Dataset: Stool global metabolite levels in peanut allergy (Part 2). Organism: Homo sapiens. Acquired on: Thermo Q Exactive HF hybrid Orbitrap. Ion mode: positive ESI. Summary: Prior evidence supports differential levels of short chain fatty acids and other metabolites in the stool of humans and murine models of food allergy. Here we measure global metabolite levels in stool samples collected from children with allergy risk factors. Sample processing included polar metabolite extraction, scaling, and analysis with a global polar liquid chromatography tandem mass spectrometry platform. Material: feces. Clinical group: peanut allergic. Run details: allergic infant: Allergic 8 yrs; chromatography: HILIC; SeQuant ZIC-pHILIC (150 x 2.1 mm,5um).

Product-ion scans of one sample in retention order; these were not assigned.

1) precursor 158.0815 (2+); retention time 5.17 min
158.0814/100|140.0709/11|130.0867/4|112.0761/48|107.8656/1|102.0552/1|98.0609/1|96.0451/1|95.0497/1|84.0814/3|84.0451/30|74.0608/1|70.0659/1|69.0706/1|56.0504/4

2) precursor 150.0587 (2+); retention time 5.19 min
150.0582/100|133.0317/4|132.0480/91|114.0376/16|104.0534/2|103.0216/11|102.0377/97|101.0297/7|96.2185/3|95.3087/2|95.1705/2|90.0556/68|86.8506/2|86.7530/2|86.7161/2|86.0069/2|83.0307/2|83.0178/2|79.4578/3|79.4007/2|79.3732/2|79.3449/2|77.0063/2|76.0050/3|75.0272/2|74.0067/19|72.8715/2|72.0452/16|70.6906/2|64.4117/2|61.0115/66|60.0453/24|58.9959/8|58.9332/2|56.0504/2|54.1224/2

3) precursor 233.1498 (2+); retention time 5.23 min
233.1497/19|215.1408/7|187.1442/11|132.1021/14|120.0662/6|100.1124/3|86.0971/100|79.3292/3|79.3021/2|77.9397/2|74.0608/29|69.0707/4|56.0505/7

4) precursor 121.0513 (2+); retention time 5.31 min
121.0512/100|94.0407/10|93.0453/1|67.0299/2

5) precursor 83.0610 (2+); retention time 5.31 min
98.4924/8|97.1372/6|96.2215/8|93.9537/7|93.9310/10|93.8922/8|86.3624/8|85.7714/7|85.5534/7|85.5252/10|83.0611/100|78.3687/7|78.3421/7|78.3033/7|78.2974/7|78.2787/7|78.2544/7|77.9403/11|75.0881/8|74.9839/8|74.9386/7|70.6968/8|64.4136/7

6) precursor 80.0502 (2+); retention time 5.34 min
80.0502/100|53.0394/1

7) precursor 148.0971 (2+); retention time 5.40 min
148.0975/9|130.0866/100|122.0167/5|121.7756/5|115.5528/5|115.5302/6|112.0758/7|107.9126/5|106.0862/5|104.2644/5|100.0766/17|99.2427/5|90.2249/5|90.0697/5|88.0765/29|86.2019/5|86.1875/5|86.1811/6|86.1669/7|86.1441/6|82.4152/5|82.3958/6|82.3892/5|82.3825/7|81.3636/5|78.9166/5|78.9086/6|78.8948/6|78.8544/6|78.8368/6|78.7674/5|72.3774/6|71.0501/25|70.0660/22|60.0453/8|57.7720/5

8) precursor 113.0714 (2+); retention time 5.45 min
113.0713/64|95.0610/100|68.0503/11

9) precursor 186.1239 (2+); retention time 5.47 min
186.1253/85|168.0658/3|140.1066/10|140.0707/100|138.0553/3|126.0552/11|114.0667/8|112.0762/26|94.0655/3|84.0451/6|82.0655/4|73.0656/3|68.0502/6|56.0501/2|55.0551/7

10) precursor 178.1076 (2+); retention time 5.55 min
178.1077/19|160.0969/100|142.0864/7|133.0318/2|130.0865/22|129.0783/6|98.0606/19|88.0765/2|85.0531/5

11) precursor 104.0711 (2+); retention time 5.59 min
121.7808/3|121.5360/2|109.6245/3|107.8741/3|104.0709/5|94.6063/3|94.4666/2|90.2553/3|90.1794/3|87.0446/10|86.3576/3|86.2045/3|86.1985/3|86.0903/4|86.0606/100|82.3877/2|82.3078/3|78.9334/3|78.8690/3|78.8637/3|78.8145/3|78.8016/4|78.7575/3|78.7052/3|77.9371/2|75.5427/2|70.6946/3|68.0449/2|58.9337/3|58.0660/5|55.3063/2|54.1243/3|51.4453/2|51.3378/2

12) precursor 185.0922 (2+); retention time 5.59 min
185.0921/100|167.0817/57|155.0807/1|149.0708/29|141.0659/2|139.0865/6|139.0754/2|137.0708/8|136.0633/1|132.5535/2|131.0603/1|125.0706/2|125.0601/1|123.0556/2|121.0850/2|121.0764/11|121.0672/2|120.0680/9|119.0606/2|116.0501/1|111.0559/2|109.0391/2|108.0685/5|107.0607/7|95.0610/2|95.0497/1|94.0991/1|94.0651/3|86.3590/1|85.7370/1|81.9992/2|81.0452/2|80.0501/2|78.4379/1|70.0659/2|58.9331/1

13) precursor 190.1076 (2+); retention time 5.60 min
190.1078/32|172.1341/10|172.0970/26|162.0547/20|153.6225/3|153.6094/3|148.0972/13|144.1383/100|144.1021/88|144.0447/8|131.7024/3|130.0867/2|126.1279/18|126.0921/2|116.0715/7|116.0497/11|107.8765/2|102.0919/26|99.9054/2|96.2237/2|87.1006/2|86.3626/3|86.1332/3|86.0975/7|85.0654/24|84.0813/22|82.3747/2|82.3107/2|78.8273/2|72.0818/3|70.0661/11|69.0708/7|67.0553/7|60.0454/3|58.0661/6|55.0552/2

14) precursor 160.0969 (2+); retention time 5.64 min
160.0970/54|142.0863/11|130.0864/15|114.1280/10|114.0917/100|114.0555/2|100.0763/4|98.0605/8|96.0813/12|87.0685/4|86.0971/2|86.0608/10|70.0659/9|58.0660/2|55.0550/2

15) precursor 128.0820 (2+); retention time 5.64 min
128.0817/100|100.0873/20|86.0605/4|82.0658/16|72.0450/2|58.0660/75|55.0550/3

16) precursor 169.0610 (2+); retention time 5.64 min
169.0619/4|152.0343/100|151.0587/13|125.0709/2|123.0552/4|78.0345/7

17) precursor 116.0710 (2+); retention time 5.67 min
121.7852/1|116.0709/100|98.0605/43|94.0660/1|78.4362/1|77.9428/1|70.0659/23|69.0343/1|56.0503/2|55.0551/6|55.0187/21

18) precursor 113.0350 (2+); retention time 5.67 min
113.0350/18|96.0085/5|95.0610/100|70.0295/6|68.0502/11

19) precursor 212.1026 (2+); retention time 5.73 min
195.0764/21|194.0926/12|194.0786/7|184.0966/24|170.0925/39|168.0689/6|166.0988/50|166.0853/17|125.0707/14|124.0870/100|124.0759/16|123.0112/18|109.0762/17|97.0763/6|96.0686/8|90.0919/18|88.0762/9|83.0611/22|80.0501/3|72.0815/31|70.0659/8|59.0499/6|58.0660/32

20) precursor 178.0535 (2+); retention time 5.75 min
160.0969/100|142.0865/6|136.0970/10|133.0317/9|130.0863/12|129.0788/3|118.0864/3|100.0761/4|98.0605/11|88.0762/5|86.0608/3|85.0528/4|84.0815/2|74.0609/5|72.0451/5|70.0660/2|60.0452/5|58.0660/2|56.0503/3

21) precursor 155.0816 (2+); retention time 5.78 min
155.0815/57|137.0710/100|109.0764/10|95.0609/76|68.0502/4

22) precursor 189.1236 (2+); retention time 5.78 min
189.1234/10|171.0842/10|118.0865/6|86.0971/36|72.0815/100|55.0551/11

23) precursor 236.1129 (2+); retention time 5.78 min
218.4619/2|204.0867/58|186.0760/66|168.0653/18|155.1066/3|144.0656/53|138.0548/42|127.0396/7|126.0552/100|109.0291/2|108.0448/3|98.0607/17|97.0291/8|96.0450/22|87.1003/39|86.0971/76|84.0451/45|81.0345/8|80.0499/6|77.9392/2|70.6927/2|70.0661/3|69.0345/3|68.0503/4|60.0452/16|58.0662/4|53.0396/3

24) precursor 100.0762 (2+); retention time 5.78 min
107.8817/1|104.0772/1|100.0762/100|96.2223/1|94.4317/1|90.0888/1|90.0608/1|90.0535/1|86.3616/1|85.8946/1|85.8539/1|85.8313/1|83.0863/3|82.1214/1|82.0659/4|79.0028/1|78.7195/1|78.7132/1|78.6570/1|78.5918/1|77.9419/1|77.8177/1|75.4496/1|75.4057/1|75.3992/1|75.2032/1|72.2897/1|72.2402/1|72.1824/1|72.1782/1|72.0815/2|69.3690/1|69.1965/1|56.0504/11|55.0551/3|55.0188/4

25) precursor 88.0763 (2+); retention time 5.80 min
88.0763/73|79.3680/2|71.0499/14|70.0659/100|53.0394/8

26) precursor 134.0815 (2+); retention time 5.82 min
134.0813/9|121.8589/5|116.0710/96|109.6612/6|107.8832/6|94.5070/5|92.0712/100|88.0764/22|86.2921/6|86.2417/7|82.5217/4|82.4316/5|82.3993/7|82.3822/7|82.3312/5|78.9137/8|78.9053/6|78.8840/5|78.8766/5|78.7902/8|78.7575/5|78.7068/7|77.9423/5|76.3605/5|75.5815/5|74.0608/55|72.3612/8|70.6975/6|64.6821/4|60.0453/10|56.4958/5|56.0504/10

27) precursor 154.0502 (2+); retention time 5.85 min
154.0500/100|136.0755/2|136.0392/2|126.0915/1|126.0552/9|113.0350/21|110.0604/6|108.0812/1|108.0448/5|96.0449/2|96.0084/2|95.0609/1|92.0496/1|82.3003/1|82.0658/1|80.0502/3|70.0296/3|67.0424/1|65.0394/1|53.0394/1

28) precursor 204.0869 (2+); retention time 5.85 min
204.0868/17|186.1122/31|186.0760/64|168.0651/19|158.1178/17|144.0656/90|138.5661/3|138.0550/68|127.0390/9|126.0552/100|116.0709/4|109.0288/7|108.0449/4|107.8800/3|100.0397/8|98.0605/22|97.0293/14|96.0450/26|85.7141/3|84.0450/40|81.9540/2|81.9456/3|81.0342/10|80.0502/9|78.4198/4|78.3293/3|75.1412/3|72.0451/3|70.6969/2|70.0659/8|69.0708/4|69.0342/4|68.0503/7|60.0452/23|56.0503/8|55.0188/4

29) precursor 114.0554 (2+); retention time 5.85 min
114.0553/100|107.8795/3|97.0650/4|97.0117/12|96.0815/13|96.0643/29|96.0450/50|93.7422/2|93.7091/2|89.4711/2|86.3635/3|86.0606/4|85.5133/3|85.4162/2|81.7389/2|79.0549/13|78.1968/2|78.1915/2|78.1035/2|77.9450/3|77.9404/3|77.8679/2|71.0328/10|70.0659/10|70.0296/15|69.0707/11|69.0345/3|68.0503/40|62.1144/2|58.9362/2|53.0030/2

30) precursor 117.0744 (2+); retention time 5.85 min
131.7303/1|131.7202/1|121.7894/1|117.0744/100|109.3812/1|107.8846/1|100.0399/3|99.0638/33|94.3235/1|86.3633/1|86.2534/1|86.0122/1|85.9759/1|82.3778/1|82.3731/1|82.2054/1|82.1482/1|81.8457/1|78.8060/1|78.7581/1|78.7421/1|78.6978/1|75.4871/1|75.4711/1|75.3934/1|75.3554/1|75.3112/1|72.0451/2|71.0692/12|70.6977/1|70.0659/3|69.4444/1|56.0585/4|56.0220/14|55.0549/1|55.0187/11

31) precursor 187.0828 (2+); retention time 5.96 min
187.0812/7|170.0561/14|169.0976/5|169.0490/4|145.0690/7|144.0769/52|116.0710/4|115.0505/100|99.0557/15|56.0504/3

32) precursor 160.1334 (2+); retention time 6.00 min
160.1333/30|114.1278/2|114.0917/16|100.0762/100|60.0816/4|58.0660/3|56.0503/3

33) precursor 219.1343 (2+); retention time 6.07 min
219.1342/29|201.1242/4|183.0657/2|173.1280/28|145.0494/3|132.1022/26|127.0397/2|120.0659/9|117.0550/5|109.7206/2|107.8788/3|103.0394/4|99.3501/2|96.2241/3|86.2336/2|86.2059/3|86.1984/3|86.0971/44|82.4189/4|82.4115/3|82.3269/2|78.9187/3|78.8988/3|78.8747/4|78.8680/3|78.8203/3|78.7841/2|75.4538/2|74.0607/9|72.4400/3|72.4357/3|72.0815/100|69.0342/3|60.0453/28|58.9359/3|55.0551/10

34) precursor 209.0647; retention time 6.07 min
209.0647/100|191.1053/5|191.0826/4|163.0403/3|149.1077/5|131.8743/3|114.0919/5|107.8844/4|93.0558/3|78.0838/4|78.0594/3|78.0272/3|77.9446/4|58.9435/3|58.9387/4|53.9977/3|52.0647/3

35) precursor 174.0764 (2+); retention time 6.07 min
174.0763/40|156.0654/29|153.4385/3|153.4261/2|138.0555/2|128.1071/3|128.0709/49|114.0553/100|107.8794/2|100.0763/3|97.0291/10|96.0453/8|90.3145/2|87.0449/4|86.0609/10|74.0610/3|72.0454/3|69.0345/8|60.0453/19

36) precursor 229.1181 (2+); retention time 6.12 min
229.1189/100|212.0379/6|211.1078/25|193.1178/1|193.0977/20|188.0706/1|183.0920/22|181.0976/1|175.0865/7|168.0685/1|167.0818/1|165.1027/1|163.0871/1|158.0276/1|153.0748/1|151.0873/4|147.0920/6|145.0765/4|133.0760/8|132.0684/1|121.0767/4|120.0691/2|116.0709/28|115.0546/7|98.9145/1|95.0612/2|92.0502/4|86.0971/15|85.9059/1|82.0975/1|78.5963/1|78.5909/1|78.5542/1|78.5021/1|70.0660/11|68.0506/1

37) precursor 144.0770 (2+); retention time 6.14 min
144.0783/5|115.0505/100|98.0606/25|70.0659/9

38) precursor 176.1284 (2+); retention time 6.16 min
176.1282/34|158.0816/4|134.0810/2|130.1229/100|130.0863/4|130.0652/4|88.0761/3|74.0609/10|70.0659/5|56.0503/6

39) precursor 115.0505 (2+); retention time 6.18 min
115.0505/100|107.8724/1|100.0270/1|97.0652/1|96.2224/1|96.2161/1|88.0398/1|87.0559/1|86.3573/1|82.6201/1|82.3265/1|79.0113/1|78.9570/1|78.7902/1|77.9393/1|75.6281/1|73.0654/3|73.0403/4|72.0454/1|69.5638/1|69.0706/19|64.4122/1|56.1554/1|54.1238/1

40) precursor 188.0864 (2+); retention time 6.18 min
171.0601/7|170.0812/100|152.0708/4|145.0807/21|144.0766/5|142.0862/13|142.0322/16|128.0707/9|124.0757/8|116.0543/27|115.0506/21|112.0766/2|111.0447/5|110.0607/3|100.0591/3|96.0813/17|84.0451/33|83.0496/3|82.0658/3|68.0503/4|60.0452/4|56.0503/8
